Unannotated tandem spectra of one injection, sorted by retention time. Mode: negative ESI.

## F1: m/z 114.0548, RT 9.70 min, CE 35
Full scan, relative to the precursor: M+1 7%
ProductMz,norm. int.
62.034,12
66.034,31
70.945,11
72.008,36
73.943,14
74.993,23
86.023,16
114.055,999

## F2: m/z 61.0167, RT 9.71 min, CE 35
ProductMz,norm. int.
60.992,999

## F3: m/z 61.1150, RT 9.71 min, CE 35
ProductMz,norm. int.
60.992,999

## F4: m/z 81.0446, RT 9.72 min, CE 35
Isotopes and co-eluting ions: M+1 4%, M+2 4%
ProductMz,norm. int.
55.942,8
64.018,35
65.013,173
81.045,999

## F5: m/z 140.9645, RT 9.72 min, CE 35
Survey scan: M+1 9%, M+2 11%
ProductMz,norm. int.
63.961,31
74.993,999

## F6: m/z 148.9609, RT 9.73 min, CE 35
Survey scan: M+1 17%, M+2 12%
ProductMz,norm. int.
74.993,598
90.932,42
148.961,999

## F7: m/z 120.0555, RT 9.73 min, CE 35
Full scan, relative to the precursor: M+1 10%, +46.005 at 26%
ProductMz,norm. int.
53.081,34
56.983,38
61.987,111
62.994,33
89.974,35
120.056,999

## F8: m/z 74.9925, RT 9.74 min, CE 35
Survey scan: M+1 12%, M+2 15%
ProductMz,norm. int.
74.993,999

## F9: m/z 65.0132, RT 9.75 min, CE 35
ProductMz,norm. int.
56.584,12
65.013,999

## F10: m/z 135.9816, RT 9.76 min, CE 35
ProductMz,norm. int.
61.963,121
63.961,136
65.013,147
77.964,200
93.033,190
109.040,180
110.146,105
133.984,110
135.982,999

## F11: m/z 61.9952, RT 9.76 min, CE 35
ProductMz,norm. int.
61.987,999
61.995,249

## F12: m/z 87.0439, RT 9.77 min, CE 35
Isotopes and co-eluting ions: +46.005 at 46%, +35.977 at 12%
ProductMz,norm. int.
51.895,24
53.060,24
62.081,24
78.947,24
82.080,35
87.044,999

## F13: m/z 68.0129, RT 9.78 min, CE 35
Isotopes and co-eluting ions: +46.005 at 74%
ProductMz,norm. int.
50.002,296
55.861,13
58.560,12
65.997,47
68.013,999

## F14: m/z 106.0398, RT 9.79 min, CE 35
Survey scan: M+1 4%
ProductMz,norm. int.
52.997,5
54.085,6
59.995,46
64.018,112
65.013,148
79.029,11
97.894,6
106.040,999

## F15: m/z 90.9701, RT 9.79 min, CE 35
ProductMz,norm. int.
50.002,38
59.013,16
59.966,20
64.018,10
74.990,255
75.961,22
76.097,10
87.079,8
90.970,999

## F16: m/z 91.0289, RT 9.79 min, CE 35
ProductMz,norm. int.
50.002,156
59.966,133
74.990,999
75.961,117
88.123,36
91.029,660

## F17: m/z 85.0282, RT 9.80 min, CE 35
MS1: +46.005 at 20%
ProductMz,norm. int.
55.018,154
57.033,217
85.028,999

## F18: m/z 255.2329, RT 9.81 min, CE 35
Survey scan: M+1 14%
ProductMz,norm. int.
255.233,999

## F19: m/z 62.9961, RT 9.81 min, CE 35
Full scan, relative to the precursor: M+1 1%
ProductMz,norm. int.
60.992,6
62.996,999

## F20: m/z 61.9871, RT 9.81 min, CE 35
ProductMz,norm. int.
61.987,999
61.995,246

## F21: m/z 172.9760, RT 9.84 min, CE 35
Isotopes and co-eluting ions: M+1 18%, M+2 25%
ProductMz,norm. int.
74.993,426
90.970,104
111.080,75
132.056,41
132.983,904
154.947,999
172.976,875

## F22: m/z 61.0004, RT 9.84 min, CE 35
ProductMz,norm. int.
60.992,999

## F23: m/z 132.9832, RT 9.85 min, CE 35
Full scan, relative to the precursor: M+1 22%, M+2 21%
ProductMz,norm. int.
65.013,11
74.990,12
74.993,92
82.040,5
91.029,10
93.000,46
106.040,9
132.983,999

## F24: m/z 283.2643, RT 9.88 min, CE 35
ProductMz,norm. int.
143.019,6
156.998,14
166.054,8
190.974,5
196.991,10
256.946,12
265.018,20
283.264,999

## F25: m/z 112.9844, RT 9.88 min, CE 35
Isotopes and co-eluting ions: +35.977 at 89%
ProductMz,norm. int.
68.995,999
112.984,36

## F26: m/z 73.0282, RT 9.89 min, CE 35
ProductMz,norm. int.
72.992,10
73.028,999

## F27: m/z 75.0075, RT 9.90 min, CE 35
ProductMz,norm. int.
74.993,999

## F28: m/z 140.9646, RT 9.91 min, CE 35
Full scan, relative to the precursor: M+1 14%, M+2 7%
ProductMz,norm. int.
63.961,44
74.993,999

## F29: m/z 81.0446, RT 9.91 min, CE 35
ProductMz,norm. int.
64.018,67
65.013,175
81.045,999

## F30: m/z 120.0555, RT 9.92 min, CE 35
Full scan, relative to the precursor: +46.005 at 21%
ProductMz,norm. int.
54.069,25
61.987,65
65.013,42
65.997,34
73.970,29
76.940,29
84.011,24
85.948,33
88.005,28
93.033,28
120.056,999

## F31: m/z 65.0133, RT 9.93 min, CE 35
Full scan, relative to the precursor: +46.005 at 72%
ProductMz,norm. int.
64.005,18
64.969,21
65.013,999

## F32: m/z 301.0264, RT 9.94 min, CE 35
ProductMz,norm. int.
143.019,89
156.999,88
201.010,736
214.990,176
239.026,100
248.966,597
255.022,85
257.038,57
265.006,60
274.923,81
274.945,187
283.016,999
292.955,55
301.027,635

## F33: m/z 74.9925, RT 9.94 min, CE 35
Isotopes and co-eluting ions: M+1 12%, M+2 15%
ProductMz,norm. int.
74.993,999

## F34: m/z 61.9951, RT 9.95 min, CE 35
ProductMz,norm. int.
61.987,999
61.995,236

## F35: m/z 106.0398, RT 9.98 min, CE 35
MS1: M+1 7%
ProductMz,norm. int.
59.995,32
64.018,108
65.013,138
79.029,8
106.040,999

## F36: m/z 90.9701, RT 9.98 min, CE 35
ProductMz,norm. int.
50.002,47
59.013,8
59.966,27
62.066,7
64.018,10
74.990,222
75.961,19
90.970,999

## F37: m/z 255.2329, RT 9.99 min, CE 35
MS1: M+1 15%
ProductMz,norm. int.
255.233,999

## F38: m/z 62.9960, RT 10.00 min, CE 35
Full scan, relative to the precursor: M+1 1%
ProductMz,norm. int.
62.996,999

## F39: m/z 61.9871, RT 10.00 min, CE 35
ProductMz,norm. int.
61.987,999
61.995,234

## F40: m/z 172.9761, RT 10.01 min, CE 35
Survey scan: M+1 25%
ProductMz,norm. int.
74.993,275
90.970,66
111.081,105
132.983,564
154.947,999
172.976,484

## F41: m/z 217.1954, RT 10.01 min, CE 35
ProductMz,norm. int.
57.033,41
101.023,999
173.014,30

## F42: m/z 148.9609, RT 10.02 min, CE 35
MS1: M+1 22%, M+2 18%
ProductMz,norm. int.
65.997,19
74.993,626
78.958,22
90.932,26
148.961,999

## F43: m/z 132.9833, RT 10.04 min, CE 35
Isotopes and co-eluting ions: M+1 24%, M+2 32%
ProductMz,norm. int.
65.013,8
74.990,13
74.993,93
91.029,7
93.000,43
106.040,10
115.021,5
132.983,999

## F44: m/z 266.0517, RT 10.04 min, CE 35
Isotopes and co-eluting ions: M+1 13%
ProductMz,norm. int.
61.987,999
74.993,443
78.958,664
88.048,511
111.887,451
173.977,502
193.164,482
215.225,446
241.921,462

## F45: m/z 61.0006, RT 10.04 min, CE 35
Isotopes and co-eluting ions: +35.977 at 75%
ProductMz,norm. int.
60.992,999

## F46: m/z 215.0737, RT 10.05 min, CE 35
ProductMz,norm. int.
65.957,92
66.965,212
92.049,30
93.053,36
132.983,21
138.039,26
142.996,29
144.000,52
144.008,34
147.100,90
148.961,57
149.115,115
159.011,19
215.074,999

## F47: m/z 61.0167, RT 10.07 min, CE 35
ProductMz,norm. int.
60.992,999

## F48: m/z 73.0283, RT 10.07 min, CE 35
ProductMz,norm. int.
73.028,999

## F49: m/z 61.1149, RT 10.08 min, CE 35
ProductMz,norm. int.
60.992,999

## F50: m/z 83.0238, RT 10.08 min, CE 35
ProductMz,norm. int.
51.983,6
55.018,8
56.000,10
65.013,8
74.016,8
81.111,7
83.024,999

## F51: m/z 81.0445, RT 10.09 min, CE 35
ProductMz,norm. int.
64.018,55
64.917,8
65.013,209
81.045,999

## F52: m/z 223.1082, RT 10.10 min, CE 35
ProductMz,norm. int.
58.916,195
62.973,186
74.993,411
76.906,176
76.924,165
90.970,199
140.965,350
140.983,169
148.874,174
156.943,999
192.214,189
192.771,182
209.953,200

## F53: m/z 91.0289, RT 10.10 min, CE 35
ProductMz,norm. int.
50.002,225
59.013,23
59.966,64
64.018,44
65.013,23
74.990,594
75.961,75
91.029,999

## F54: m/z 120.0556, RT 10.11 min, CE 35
ProductMz,norm. int.
61.987,58
67.945,35
71.029,42
79.029,33
120.056,999

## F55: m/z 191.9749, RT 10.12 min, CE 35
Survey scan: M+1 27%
ProductMz,norm. int.
63.952,11
74.993,13
76.907,11
97.129,11
127.108,12
133.985,17
191.975,999

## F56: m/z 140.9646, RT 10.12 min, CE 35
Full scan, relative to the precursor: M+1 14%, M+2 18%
ProductMz,norm. int.
63.961,40
74.993,999

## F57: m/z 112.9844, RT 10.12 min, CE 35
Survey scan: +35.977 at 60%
ProductMz,norm. int.
68.995,999
112.984,40

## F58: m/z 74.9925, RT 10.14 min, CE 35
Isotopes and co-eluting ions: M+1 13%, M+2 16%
ProductMz,norm. int.
74.993,999

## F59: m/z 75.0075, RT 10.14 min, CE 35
ProductMz,norm. int.
74.993,999

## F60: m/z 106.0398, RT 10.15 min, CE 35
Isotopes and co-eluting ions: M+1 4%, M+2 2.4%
ProductMz,norm. int.
59.995,32
64.018,126
65.013,147
67.093,5
79.029,8
88.947,6
93.089,6
106.040,999

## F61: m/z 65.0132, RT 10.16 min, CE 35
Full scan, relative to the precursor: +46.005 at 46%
ProductMz,norm. int.
64.006,31
64.890,7
64.969,12
65.013,999

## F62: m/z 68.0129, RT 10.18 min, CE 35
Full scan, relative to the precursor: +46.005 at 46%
ProductMz,norm. int.
50.002,341
50.619,20
56.209,19
56.923,19
57.969,20
60.904,21
64.654,19
64.942,20
65.997,26
68.013,999

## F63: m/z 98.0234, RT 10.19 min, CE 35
ProductMz,norm. int.
65.004,34
81.952,44
90.955,35
95.979,77
98.024,999

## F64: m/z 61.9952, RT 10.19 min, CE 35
ProductMz,norm. int.
61.987,999
61.995,240

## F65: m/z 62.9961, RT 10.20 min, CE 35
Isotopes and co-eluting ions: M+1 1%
ProductMz,norm. int.
60.992,8
62.996,999

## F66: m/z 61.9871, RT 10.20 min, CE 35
ProductMz,norm. int.
61.987,999
61.995,215

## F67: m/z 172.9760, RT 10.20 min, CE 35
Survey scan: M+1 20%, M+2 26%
ProductMz,norm. int.
74.993,460
90.970,77
111.080,47
132.056,35
132.983,885
154.947,999
172.976,732

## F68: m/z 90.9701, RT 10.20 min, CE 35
ProductMz,norm. int.
50.002,47
59.013,10
59.966,20
64.018,11
65.010,8
74.990,221
75.961,18
90.970,999

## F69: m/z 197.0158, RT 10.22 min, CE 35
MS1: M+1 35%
ProductMz,norm. int.
74.993,216
85.917,52
97.003,118
99.988,67
108.988,655
117.015,64
118.903,48
124.983,999
133.984,200
140.964,119
142.010,244
154.010,695
179.990,134
197.017,360

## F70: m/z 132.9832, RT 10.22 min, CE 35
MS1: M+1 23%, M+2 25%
ProductMz,norm. int.
65.013,9
74.990,13
74.993,87
91.029,11
93.000,41
106.040,10
132.983,999

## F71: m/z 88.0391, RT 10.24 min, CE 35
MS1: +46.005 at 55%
ProductMz,norm. int.
61.049,115
62.031,110
78.026,125
88.039,999

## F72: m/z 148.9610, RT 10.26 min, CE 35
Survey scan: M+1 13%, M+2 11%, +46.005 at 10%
ProductMz,norm. int.
74.993,591
78.958,89
90.932,23
106.040,41
148.961,999

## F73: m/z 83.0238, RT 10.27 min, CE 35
ProductMz,norm. int.
55.018,10
56.000,8
71.015,7
74.103,7
81.011,7
83.024,999

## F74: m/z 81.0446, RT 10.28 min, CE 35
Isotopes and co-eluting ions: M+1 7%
ProductMz,norm. int.
64.018,50
65.013,174
76.900,8
81.045,999

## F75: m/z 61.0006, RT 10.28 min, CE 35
ProductMz,norm. int.
60.992,999

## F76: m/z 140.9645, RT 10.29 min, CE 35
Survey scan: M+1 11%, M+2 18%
ProductMz,norm. int.
63.961,48
74.993,999

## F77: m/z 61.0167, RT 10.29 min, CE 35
ProductMz,norm. int.
60.992,999

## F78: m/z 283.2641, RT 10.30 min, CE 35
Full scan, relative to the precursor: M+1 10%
ProductMz,norm. int.
132.983,5
166.054,8
230.967,6
256.947,19
265.017,6
283.264,999

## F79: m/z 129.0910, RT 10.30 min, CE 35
ProductMz,norm. int.
76.921,182
85.028,293
120.838,186
129.091,999

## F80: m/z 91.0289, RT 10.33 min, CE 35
ProductMz,norm. int.
50.002,212
59.013,17
59.966,64
64.018,22
74.990,400
75.961,55
91.029,999

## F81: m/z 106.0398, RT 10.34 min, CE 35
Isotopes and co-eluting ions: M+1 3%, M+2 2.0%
ProductMz,norm. int.
59.995,37
64.018,101
65.013,139
103.919,9
106.040,999

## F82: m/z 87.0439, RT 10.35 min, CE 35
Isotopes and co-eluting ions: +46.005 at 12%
ProductMz,norm. int.
50.544,24
51.686,29
64.455,25
73.749,27
80.561,28
87.044,999

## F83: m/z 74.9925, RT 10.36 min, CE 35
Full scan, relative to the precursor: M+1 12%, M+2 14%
ProductMz,norm. int.
74.993,999

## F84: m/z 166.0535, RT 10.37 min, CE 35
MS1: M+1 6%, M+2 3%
ProductMz,norm. int.
79.956,468
80.964,42
166.054,999

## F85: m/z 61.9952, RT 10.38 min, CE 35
ProductMz,norm. int.
61.987,999
61.995,241

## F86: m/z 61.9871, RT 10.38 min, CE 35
ProductMz,norm. int.
61.987,999
61.995,241

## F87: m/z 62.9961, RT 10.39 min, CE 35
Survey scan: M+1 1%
ProductMz,norm. int.
60.992,6
62.996,999

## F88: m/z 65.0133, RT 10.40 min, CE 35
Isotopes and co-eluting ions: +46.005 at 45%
ProductMz,norm. int.
64.006,29
64.969,16
65.013,999

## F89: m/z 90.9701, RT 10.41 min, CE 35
ProductMz,norm. int.
50.002,60
59.966,34
64.018,14
74.990,194
75.961,16
90.970,999

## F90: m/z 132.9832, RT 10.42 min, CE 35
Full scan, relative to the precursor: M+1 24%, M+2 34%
ProductMz,norm. int.
74.993,87
91.029,6
93.000,33
106.040,5
132.983,999

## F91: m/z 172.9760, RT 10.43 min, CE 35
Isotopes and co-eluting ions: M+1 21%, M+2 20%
ProductMz,norm. int.
74.993,526
90.970,83
132.056,60
132.983,955
133.984,31
146.035,35
154.947,999
172.976,826

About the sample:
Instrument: Q Exactive
Study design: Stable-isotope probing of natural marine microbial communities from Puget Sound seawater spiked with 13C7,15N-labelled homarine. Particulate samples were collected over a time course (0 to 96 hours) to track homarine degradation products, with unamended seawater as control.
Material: standard mix of compounds in water
Method: HILIC negative mode DDA
Run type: standard
Sample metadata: chromatography: HILIC; SeQuant ZIC- pHILIC (150 x 2.1mm,5um); sample source: Standards
Project: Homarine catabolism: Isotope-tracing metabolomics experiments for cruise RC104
